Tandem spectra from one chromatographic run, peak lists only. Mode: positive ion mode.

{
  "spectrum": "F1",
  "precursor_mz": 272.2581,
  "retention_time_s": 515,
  "mz": [90.055,118.074,121.068,123.118,125.131,136.931,154.945,172.951,174.944,190.964,192.965,193.963,195.925,198.137,200.987,213.971,244.264,252.133,254.263,261.144,267.021,272.261],
  "rel_int": [85,40,45,58,38,104,101,167,34,152,34,51,60,36,36,41,145,85,56,82,34,999]
}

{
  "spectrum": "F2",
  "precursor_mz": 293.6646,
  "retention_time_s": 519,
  "mz": [81.069,104.108,130.999,136.932,154.948,167.050,180.957,184.073,185.076,190.963,197.100,198.971,204.213,216.978,228.980,240.101,246.985,252.126,274.174,277.220,285.171],
  "rel_int": [380,746,345,563,401,352,464,999,267,492,274,281,295,281,760,633,380,324,661,246,267]
}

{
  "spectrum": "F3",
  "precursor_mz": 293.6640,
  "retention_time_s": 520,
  "mz": [104.106,112.988,124.999,133.976,136.932,154.941,158.040,162.952,167.040,172.951,180.964,184.072,185.077,210.961,228.978,240.100,246.986,247.012,258.051,276.051,286.157,292.114],
  "rel_int": [358,315,305,240,283,561,406,208,363,198,390,999,251,256,657,534,219,203,267,299,192,192]
}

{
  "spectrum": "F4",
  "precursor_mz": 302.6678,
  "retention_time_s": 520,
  "mz": [81.069,149.011,161.015,166.998,168.975,175.147,184.072,185.079,226.255,240.087,246.160,246.989,249.992,251.134,252.129,255.998,260.026,271.127,274.123,282.179,290.160,301.140],
  "rel_int": [110,95,108,105,77,136,290,116,113,134,80,100,87,80,162,103,82,82,87,141,77,999]
}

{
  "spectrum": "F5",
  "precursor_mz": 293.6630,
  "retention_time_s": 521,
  "mz": [88.040,104.107,125.001,131.042,132.145,136.934,161.136,162.950,168.045,180.954,184.072,187.093,198.967,216.974,238.985,240.098,243.184,254.148,262.151,265.047,284.156,284.908],
  "rel_int": [189,391,253,143,134,157,239,230,276,175,999,212,295,157,147,451,134,161,180,138,193,161]
}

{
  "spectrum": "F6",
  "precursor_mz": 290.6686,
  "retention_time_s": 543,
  "mz": [86.099,104.105,112.989,118.924,136.922,162.928,162.950,163.016,167.046,180.805,184.077,188.923,190.963,212.967,214.047,216.976,217.987,230.152,240.105,254.991,280.688,283.171],
  "rel_int": [584,768,584,353,476,384,323,446,415,323,968,400,538,415,338,999,353,630,584,292,461,507]
}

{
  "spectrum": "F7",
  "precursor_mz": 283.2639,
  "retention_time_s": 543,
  "mz": [86.097,88.037,104.107,112.990,131.002,136.929,139.029,149.133,154.943,157.121,172.955,177.163,184.072,190.966,198.965,216.977,228.976,239.301,246.996,255.005,265.256,266.254],
  "rel_int": [196,226,504,202,193,234,170,167,179,196,284,199,999,322,351,214,179,164,179,214,211,179]
}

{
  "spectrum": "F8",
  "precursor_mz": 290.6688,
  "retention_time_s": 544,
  "mz": [104.103,118.920,131.002,137.133,139.032,155.020,162.944,166.984,184.067,184.946,189.001,210.971,216.979,228.183,239.015,255.996,257.173,269.146,270.036,277.194,282.161,283.960],
  "rel_int": [209,220,263,296,626,285,241,318,538,220,230,999,252,263,274,220,187,274,209,285,329,263]
}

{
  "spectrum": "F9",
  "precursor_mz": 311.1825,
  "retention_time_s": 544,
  "mz": [95.085,133.086,139.118,184.073,192.957,201.149,214.946,215.943,240.102,256.005,256.035,267.279,268.306,274.024,281.904,287.958,291.170,299.918,300.180,308.129,309.129,309.226],
  "rel_int": [625,321,321,712,287,261,660,304,730,374,321,730,278,356,304,348,964,278,999,339,321,348]
}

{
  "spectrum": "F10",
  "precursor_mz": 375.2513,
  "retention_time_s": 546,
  "mz": [110.102,121.099,129.857,157.101,163.113,179.111,201.166,231.182,257.180,263.075,265.137,285.225,295.200,296.756,328.093,329.652,333.286,335.353,355.665,373.209,373.237,375.251],
  "rel_int": [25,25,24,37,35,34,52,26,31,24,28,112,28,26,32,38,24,35,34,30,36,999]
}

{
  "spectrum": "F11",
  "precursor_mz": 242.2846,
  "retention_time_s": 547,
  "mz": [95.086,105.036,131.084,136.931,148.055,149.011,200.198,213.076,217.976,218.980,223.069,242.287],
  "rel_int": [43,71,40,71,53,38,159,48,38,43,83,999]
}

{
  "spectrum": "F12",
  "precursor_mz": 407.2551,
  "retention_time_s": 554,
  "mz": [81.088,85.099,86.100,94.990,111.118,112.999,113.999,136.933,149.059,162.981,169.027,170.025,171.027,235.085,239.233,298.172,303.675,333.173,361.155,383.678,405.205,407.258],
  "rel_int": [22,24,24,19,31,356,20,22,19,21,999,53,34,19,44,18,24,35,18,18,22,183]
}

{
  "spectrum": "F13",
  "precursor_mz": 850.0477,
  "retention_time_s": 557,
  "mz": [104.114,169.028,169.136,222.119,245.936,299.931,313.277,320.922,407.249,411.946,425.265,543.951,563.964,617.437,675.972,800.922,807.909,808.001,809.005,838.094,844.371,850.051],
  "rel_int": [46,175,40,46,49,71,124,53,215,70,50,58,60,42,79,58,61,999,183,45,45,342]
}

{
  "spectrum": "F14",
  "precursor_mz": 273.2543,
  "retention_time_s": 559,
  "mz": [91.050,99.116,120.040,145.957,170.975,184.001,186.986,204.977,205.012,212.243,241.115,242.250,244.260,250.128,254.190,257.998,258.139,259.054,259.133,259.245,263.957,273.254],
  "rel_int": [611,100,105,92,126,92,188,179,113,292,327,118,144,319,131,100,109,87,240,92,83,999]
}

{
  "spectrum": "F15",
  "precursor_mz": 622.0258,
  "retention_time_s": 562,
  "mz": [105.116,141.957,200.044,243.941,245.935,258.148,269.944,282.123,290.923,308.081,310.007,331.968,341.298,435.952,455.994,476.001,496.016,508.004,558.030,561.108,563.315,622.028],
  "rel_int": [43,43,46,98,90,46,81,50,64,44,44,50,55,73,69,82,50,47,148,44,50,999]
}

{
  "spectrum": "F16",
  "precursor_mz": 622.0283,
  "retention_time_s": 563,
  "mz": [104.107,169.992,184.075,206.971,242.251,270.949,274.937,287.004,322.278,353.103,393.970,409.997,415.972,427.296,477.992,540.005,556.158,558.028,568.074,577.742,619.364,622.028],
  "rel_int": [75,42,121,44,51,42,54,44,55,47,133,54,63,48,56,77,42,54,43,47,44,999]
}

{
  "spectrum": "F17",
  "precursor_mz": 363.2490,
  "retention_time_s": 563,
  "mz": [85.050,107.072,123.101,132.959,173.095,200.986,217.152,219.036,219.101,226.118,230.113,239.098,265.064,276.062,278.868,312.943,322.219,322.275,359.109,360.045,361.237,363.254],
  "rel_int": [89,63,104,111,60,79,82,89,79,89,92,104,73,70,63,70,63,139,73,117,70,999]
}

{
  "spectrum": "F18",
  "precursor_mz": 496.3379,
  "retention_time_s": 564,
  "mz": [104.106,121.106,123.119,125.003,165.050,166.970,183.813,184.075,185.073,187.023,214.895,251.025,279.256,339.005,359.003,387.263,477.281,478.336,479.347,493.365,494.326,496.339],
  "rel_int": [180,87,84,79,84,79,104,999,175,98,82,79,79,96,84,87,87,118,110,84,96,777]
}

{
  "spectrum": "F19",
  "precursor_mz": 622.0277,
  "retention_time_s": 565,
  "mz": [125.994,184.077,227.956,230.931,260.975,269.949,288.927,321.237,325.865,329.960,332.945,372.367,373.973,413.979,430.688,497.706,540.000,582.345,619.420,620.290,620.429,622.026],
  "rel_int": [45,57,52,43,48,124,52,66,48,52,67,52,54,52,52,52,183,45,61,52,54,999]
}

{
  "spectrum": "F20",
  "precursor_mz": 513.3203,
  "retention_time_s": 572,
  "mz": [131.007,155.011,173.020,177.112,181.024,247.056,263.954,266.056,337.194,341.235,341.306,342.309,343.314,421.272,448.200,470.241,477.292,478.296,495.316,496.326,504.196,511.286],
  "rel_int": [21,61,29,36,20,30,25,21,21,22,999,264,28,36,21,24,62,32,109,52,30,20]
}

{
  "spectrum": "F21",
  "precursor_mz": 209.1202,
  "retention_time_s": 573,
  "mz": [79.054,84.960,91.051,97.068,97.102,98.964,119.006,119.084,131.001,131.090,144.003,148.117,149.013,149.096,159.093,167.019,172.105,181.110,190.114,200.115,203.182,209.120],
  "rel_int": [46,78,58,81,62,42,46,132,127,49,46,44,251,46,49,168,95,226,55,81,86,999]
}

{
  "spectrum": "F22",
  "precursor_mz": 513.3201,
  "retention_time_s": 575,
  "mz": [83.087,85.101,95.087,133.110,155.011,173.017,206.124,247.057,267.265,285.301,313.323,341.305,341.351,342.308,369.339,370.339,477.300,478.298,495.305,496.313,510.360,511.365],
  "rel_int": [16,33,31,13,77,13,19,15,29,14,19,999,18,184,151,59,117,17,107,18,14,23]
}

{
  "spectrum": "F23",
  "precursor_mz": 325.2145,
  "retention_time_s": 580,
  "mz": [95.085,118.037,145.103,149.134,153.055,157.107,180.952,187.146,206.128,228.982,240.126,289.840,291.293,294.130,300.189,302.981,308.263,310.276,322.973,323.203,323.274,325.212],
  "rel_int": [94,71,58,99,99,58,65,60,68,65,76,65,73,63,188,73,76,63,86,94,267,999]
}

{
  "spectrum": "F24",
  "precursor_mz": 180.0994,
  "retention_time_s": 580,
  "mz": [83.084,93.070,105.074,109.093,123.085,125.963,130.048,131.080,140.084,143.975,159.109,165.085,166.089,168.101,168.190,177.043,177.082,177.105,180.100],
  "rel_int": [97,79,115,101,126,72,90,126,101,93,65,72,144,999,50,119,90,550,101]
}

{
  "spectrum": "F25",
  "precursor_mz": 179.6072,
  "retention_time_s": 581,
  "mz": [79.056,81.079,83.084,84.963,93.072,95.085,109.098,119.011,123.115,127.078,133.085,135.078,135.114,144.066,147.993,151.073,159.097,161.137,168.099,173.042,175.024,177.104],
  "rel_int": [54,116,44,56,162,74,98,54,56,56,54,62,54,64,82,85,154,56,711,59,62,999]
}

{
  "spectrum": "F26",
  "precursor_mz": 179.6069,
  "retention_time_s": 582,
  "mz": [79.055,81.072,93.073,95.083,107.083,120.051,125.081,129.076,130.041,133.102,135.120,137.098,138.989,147.048,149.095,158.083,159.089,168.098,169.078,169.100,175.152,177.105],
  "rel_int": [50,88,60,53,68,37,53,58,40,56,79,37,45,39,40,95,56,354,51,40,48,999]
}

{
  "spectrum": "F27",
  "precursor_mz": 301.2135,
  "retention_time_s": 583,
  "mz": [85.103,113.030,128.064,133.098,159.119,161.095,187.147,195.138,197.134,198.909,203.186,221.155,230.892,245.114,248.243,272.292,277.848,282.280,283.084,283.272,284.273,301.213],
  "rel_int": [61,72,80,99,63,80,61,83,91,66,61,74,74,63,61,787,61,206,88,132,77,999]
}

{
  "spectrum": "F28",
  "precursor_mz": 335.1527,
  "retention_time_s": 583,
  "mz": [109.956,161.983,170.994,174.992,176.981,180.040,188.976,189.009,210.050,211.026,225.025,226.943,243.046,243.070,269.194,279.085,281.045,303.166,317.177,333.103,333.148,335.149],
  "rel_int": [210,174,237,210,315,179,174,321,200,216,247,279,216,179,168,163,168,184,252,279,526,999]
}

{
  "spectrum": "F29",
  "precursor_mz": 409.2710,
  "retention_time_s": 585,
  "mz": [83.084,87.044,97.115,112.981,113.001,125.136,127.155,137.131,169.026,170.018,175.064,210.058,221.229,240.105,279.274,297.277,318.187,333.194,335.192,405.756,407.286,409.271],
  "rel_int": [45,29,23,35,358,29,20,21,999,36,26,30,84,24,21,109,20,22,72,29,30,143]
}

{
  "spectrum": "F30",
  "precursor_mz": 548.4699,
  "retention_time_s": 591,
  "mz": [104.108,119.087,184.075,199.028,200.983,203.140,219.175,248.831,270.281,315.114,336.203,341.301,369.349,434.191,487.286,522.510,536.988,537.997,538.491,545.389,546.451,548.469],
  "rel_int": [82,26,135,25,32,39,508,25,404,34,29,35,25,43,29,25,46,32,29,38,77,999]
}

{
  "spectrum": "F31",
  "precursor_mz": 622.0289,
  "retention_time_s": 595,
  "mz": [162.929,167.991,184.075,212.920,247.943,248.973,269.939,329.194,331.216,354.939,357.201,393.972,411.977,455.975,477.233,547.402,619.315,619.385,620.292,620.386,620.432,622.027],
  "rel_int": [42,41,139,40,68,39,39,45,53,48,42,63,40,44,54,44,49,50,40,45,48,999]
}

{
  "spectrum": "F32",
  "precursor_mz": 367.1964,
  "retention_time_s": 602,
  "mz": [105.074,119.087,129.069,131.085,133.098,151.044,163.146,169.055,169.105,187.151,188.042,194.019,198.051,205.120,231.070,255.091,255.735,267.092,285.356,329.253,365.142,367.193],
  "rel_int": [40,37,37,47,47,35,43,33,39,34,28,28,39,43,33,33,33,82,35,89,35,999]
}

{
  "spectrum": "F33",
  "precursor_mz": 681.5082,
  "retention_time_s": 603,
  "mz": [184.072,350.254,351.230,352.231,353.267,354.270,355.278,369.225],
  "rel_int": [16,22,309,59,999,158,25,20]
}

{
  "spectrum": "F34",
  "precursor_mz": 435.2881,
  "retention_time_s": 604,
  "mz": [81.071,83.087,95.084,109.105,111.119,113.000,114.058,121.064,123.118,136.123,149.008,169.027,170.035,177.158,185.015,187.034,249.249,323.305,339.297,372.194,422.315,435.283],
  "rel_int": [83,75,109,52,49,703,54,46,47,49,85,999,57,69,142,323,70,44,47,47,55,490]
}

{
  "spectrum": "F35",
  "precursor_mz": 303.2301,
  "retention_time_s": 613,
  "mz": [81.074,86.105,91.049,113.055,119.087,135.114,159.119,160.857,175.107,193.122,211.991,217.982,227.198,228.182,240.271,259.206,266.260,267.160,301.182,301.249,301.290,303.226],
  "rel_int": [60,32,48,70,38,41,37,46,38,40,40,73,28,28,41,45,46,40,33,32,60,999]
}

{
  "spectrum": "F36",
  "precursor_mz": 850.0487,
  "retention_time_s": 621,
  "mz": [115.077,119.088,184.073,230.922,237.931,297.096,431.957,496.763,543.963,554.261,563.970,583.980,675.990,676.968,679.434,693.972,785.017,808.002,809.004,809.994,846.569,850.046],
  "rel_int": [38,35,153,48,35,35,46,35,80,40,84,45,128,56,49,49,38,999,264,38,97,554]
}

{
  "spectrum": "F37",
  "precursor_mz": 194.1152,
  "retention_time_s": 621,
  "mz": [135.000,135.045,194.119],
  "rel_int": [188,143,999]
}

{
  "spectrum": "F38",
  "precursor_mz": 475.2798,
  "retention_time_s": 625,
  "mz": [134.983,180.051,209.016,241.101,307.064,341.306,342.217,342.312,353.312,363.172,373.054,381.298,398.784,402.222,434.695,456.791,465.678,472.343,473.236,473.278,473.320,475.278],
  "rel_int": [311,42,62,42,54,179,43,166,42,57,42,52,40,51,48,57,48,66,82,45,54,999]
}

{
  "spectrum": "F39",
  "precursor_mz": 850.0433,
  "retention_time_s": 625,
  "mz": [87.044,104.103,131.090,184.072,245.939,411.951,431.941,537.179,564.970,591.980,675.985,676.992,693.982,736.041,807.834,807.999,808.073,808.941,809.006,810.017,847.573,850.049],
  "rel_int": [37,24,33,51,65,76,45,28,41,24,123,31,33,25,58,999,56,25,235,28,28,408]
}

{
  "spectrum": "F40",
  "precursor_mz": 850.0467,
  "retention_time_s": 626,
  "mz": [83.891,167.941,184.072,232.919,243.933,319.934,359.948,383.260,388.342,416.944,431.947,451.951,635.968,675.975,693.987,695.987,806.539,807.908,807.997,809.014,810.016,850.051],
  "rel_int": [30,40,34,27,26,27,27,28,34,34,44,28,50,61,35,27,51,48,999,140,31,215]
}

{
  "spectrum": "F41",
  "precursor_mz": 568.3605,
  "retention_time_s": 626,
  "mz": [86.096,88.041,104.106,154.057,169.086,173.023,184.075,197.066,197.081,292.895,298.309,299.317,316.329,322.347,383.350,384.357,396.345,416.732,463.310,536.964,566.420,568.361],
  "rel_int": [237,279,108,121,221,111,593,105,116,119,833,137,100,124,999,285,221,134,242,95,725,577]
}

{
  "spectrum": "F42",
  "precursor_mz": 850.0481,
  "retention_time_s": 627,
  "mz": [84.046,93.070,129.054,245.005,273.932,290.199,319.928,350.991,451.169,480.758,499.801,543.947,552.026,656.971,675.977,695.966,803.093,808.003,809.012,846.075,847.421,850.038],
  "rel_int": [23,23,23,24,24,22,22,23,22,31,26,28,26,23,62,29,24,999,183,26,27,301]
}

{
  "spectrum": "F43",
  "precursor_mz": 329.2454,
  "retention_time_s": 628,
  "mz": [83.089,85.102,106.069,109.100,117.072,119.063,119.085,131.082,133.104,135.082,137.095,149.097,159.113,193.124,207.182,230.194,231.141,231.213,278.240,295.237,313.211,329.244],
  "rel_int": [76,68,48,128,40,60,59,40,63,55,40,35,39,45,37,43,39,52,40,57,37,999]
}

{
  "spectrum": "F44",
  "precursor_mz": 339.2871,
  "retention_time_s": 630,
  "mz": [85.100,93.071,119.003,147.112,151.150,163.079,171.121,174.022,209.036,213.079,217.077,263.198,283.229,296.310,303.274,331.265,335.886,336.263,337.105,337.232,337.269,339.286],
  "rel_int": [12,10,10,14,12,16,13,11,12,17,13,11,14,13,10,12,13,15,75,27,83,999]
}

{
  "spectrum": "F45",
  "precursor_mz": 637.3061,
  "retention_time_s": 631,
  "mz": [141.069,163.013,239.045,271.239,285.893,307.262,315.695,318.679,329.226,331.260,337.025,339.288,347.239,393.086,394.095,525.181,534.351,581.242,582.243,583.255,591.935,637.305],
  "rel_int": [92,67,56,71,52,188,53,54,60,91,434,60,68,200,56,152,54,656,225,98,53,999]
}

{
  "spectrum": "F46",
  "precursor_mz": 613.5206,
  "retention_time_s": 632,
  "mz": [83.085,137.129,152.153,156.047,181.122,193.153,193.203,223.167,247.245,264.227,269.142,271.214,289.243,307.267,308.266,319.663,387.329,399.193,415.843,611.370,611.738,613.517],
  "rel_int": [270,118,111,96,137,115,122,104,100,152,107,144,100,999,155,100,107,130,148,130,111,500]
}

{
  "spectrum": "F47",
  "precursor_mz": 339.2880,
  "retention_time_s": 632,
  "mz": [85.099,95.088,99.120,109.099,126.063,128.066,152.110,166.104,184.024,209.052,218.049,250.114,260.982,295.289,301.127,325.199,337.107,337.270,339.288],
  "rel_int": [52,72,38,33,44,36,41,50,31,23,56,34,34,52,28,34,206,447,999]
}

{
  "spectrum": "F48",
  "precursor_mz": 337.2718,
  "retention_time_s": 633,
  "mz": [97.067,136.937,165.054,171.882,185.148,204.128,205.145,233.220,256.770,280.260,282.198,294.131,306.188,325.205,333.860,335.214,335.272,335.696,335.769,337.271],
  "rel_int": [56,50,52,33,46,83,106,54,29,52,66,48,25,60,50,58,48,77,73,999]
}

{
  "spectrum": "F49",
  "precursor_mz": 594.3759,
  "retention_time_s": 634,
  "mz": [104.106,106.047,108.090,155.011,174.989,184.074,186.016,337.274,343.205,409.371,410.373,426.327,434.272,461.255,489.333,545.226,566.232,576.365,592.367,592.435,592.503,594.380],
  "rel_int": [189,94,99,117,92,330,94,144,92,770,253,99,97,122,154,166,92,211,142,999,102,517]
}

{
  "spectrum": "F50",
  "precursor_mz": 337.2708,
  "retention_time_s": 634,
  "mz": [83.084,103.101,154.944,176.979,180.143,181.084,185.886,185.930,187.902,205.127,243.919,255.862,275.256,283.198,284.124,303.193,314.661,321.226,323.319,334.771,335.258,337.271],
  "rel_int": [42,30,38,32,33,36,41,26,29,41,42,35,36,61,30,30,29,38,26,55,132,999]
}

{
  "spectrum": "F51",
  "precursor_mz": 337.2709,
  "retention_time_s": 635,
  "mz": [95.084,97.993,135.118,157.155,181.001,182.919,202.887,213.937,256.807,271.200,274.219,303.736,309.891,313.197,315.664,319.125,324.338,331.218,332.216,335.212,335.259,337.270],
  "rel_int": [55,41,51,43,39,37,57,37,41,39,61,65,32,122,37,43,39,246,39,158,43,999]
}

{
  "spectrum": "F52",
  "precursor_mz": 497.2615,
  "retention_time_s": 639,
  "mz": [86.096,104.107,124.938,156.964,184.074,191.009,239.253,312.163,313.273,314.981,411.361,415.090,458.273,465.236,466.241,467.123,472.125,477.401,478.333,482.795,494.366,497.263],
  "rel_int": [21,58,18,71,172,14,14,14,14,12,12,14,12,153,51,32,14,12,14,13,17,999]
}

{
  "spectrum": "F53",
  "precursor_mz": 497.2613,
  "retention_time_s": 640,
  "mz": [86.098,104.106,124.937,143.021,153.163,156.965,168.035,184.073,254.250,262.910,274.912,302.917,409.072,427.266,465.237,466.240,467.120,472.120,490.402,494.303,495.325,497.262],
  "rel_int": [38,71,32,31,29,333,28,222,37,27,28,28,44,51,254,51,107,34,28,31,50,999]
}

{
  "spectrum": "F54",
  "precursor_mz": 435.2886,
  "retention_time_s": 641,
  "mz": [95.084,113.000,169.026,170.032,183.070,187.036,189.006,190.999,198.998,267.264,288.123,327.151,327.178,367.199,369.201,370.198,371.182,372.200,373.203,395.125,413.136,435.286],
  "rel_int": [43,240,999,69,26,42,63,24,37,26,24,27,27,80,35,24,24,52,27,40,27,152]
}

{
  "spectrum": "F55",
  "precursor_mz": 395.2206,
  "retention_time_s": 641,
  "mz": [130.997,139.999,145.014,161.014,171.031,173.000,176.984,189.004,191.019,201.043,206.044,256.093,267.096,313.169,349.189,351.183,353.282,367.198,369.198,372.197,373.228,393.294],
  "rel_int": [292,178,278,196,192,201,205,278,178,155,173,173,192,219,497,178,210,999,679,287,178,333]
}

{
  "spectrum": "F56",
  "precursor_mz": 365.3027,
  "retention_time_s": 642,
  "mz": [87.047,125.014,149.027,153.016,153.127,164.006,204.995,208.972,209.134,219.133,220.089,229.034,237.039,243.050,281.003,320.157,332.223,351.272,361.123,363.193,363.287,365.303],
  "rel_int": [14,10,16,8,10,8,9,12,7,9,9,16,10,10,10,12,8,9,9,28,115,999]
}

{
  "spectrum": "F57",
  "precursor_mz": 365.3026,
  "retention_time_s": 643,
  "mz": [168.976,177.112,178.945,192.965,218.265,225.057,236.903,348.215,363.169,363.221,363.290,363.335,365.304],
  "rel_int": [31,39,44,33,54,65,31,44,35,65,203,46,999]
}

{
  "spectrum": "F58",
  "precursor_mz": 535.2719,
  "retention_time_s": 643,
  "mz": [119.087,242.999,342.240,356.293,362.383,390.187,397.376,404.201,405.205,417.249,420.231,433.193,433.238,435.225,435.250,447.212,447.245,449.237,507.283,508.268,533.257,535.273],
  "rel_int": [39,34,55,59,34,38,56,45,36,41,33,41,44,47,74,75,65,35,74,55,58,999]
}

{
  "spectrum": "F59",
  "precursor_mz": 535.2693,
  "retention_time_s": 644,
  "mz": [151.042,170.811,341.199,342.240,356.074,356.296,365.305,371.095,372.103,397.366,405.208,418.186,420.228,434.244,435.219,436.259,437.271,447.216,479.694,491.247,507.280,535.270],
  "rel_int": [41,43,49,59,41,43,51,44,57,46,103,45,54,46,102,56,51,154,47,54,95,999]
}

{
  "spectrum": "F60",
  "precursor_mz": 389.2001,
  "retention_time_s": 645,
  "mz": [141.987,143.005,155.002,157.017,167.007,169.016,170.994,174.992,177.020,185.008,191.004,192.035,200.996,215.022,216.033,219.068,239.058,263.058,265.074,272.288,273.088,389.195],
  "rel_int": [176,127,143,117,180,183,160,137,200,160,166,127,120,243,130,133,170,113,117,123,150,999]
}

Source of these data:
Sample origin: Mus musculus
Instrument: Bruker impact HD (Q-TOF)
Preparation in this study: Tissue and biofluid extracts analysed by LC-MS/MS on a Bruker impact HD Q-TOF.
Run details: material: colon; treatment: saline (vehicle control); time: embryonic day 17.5
Study: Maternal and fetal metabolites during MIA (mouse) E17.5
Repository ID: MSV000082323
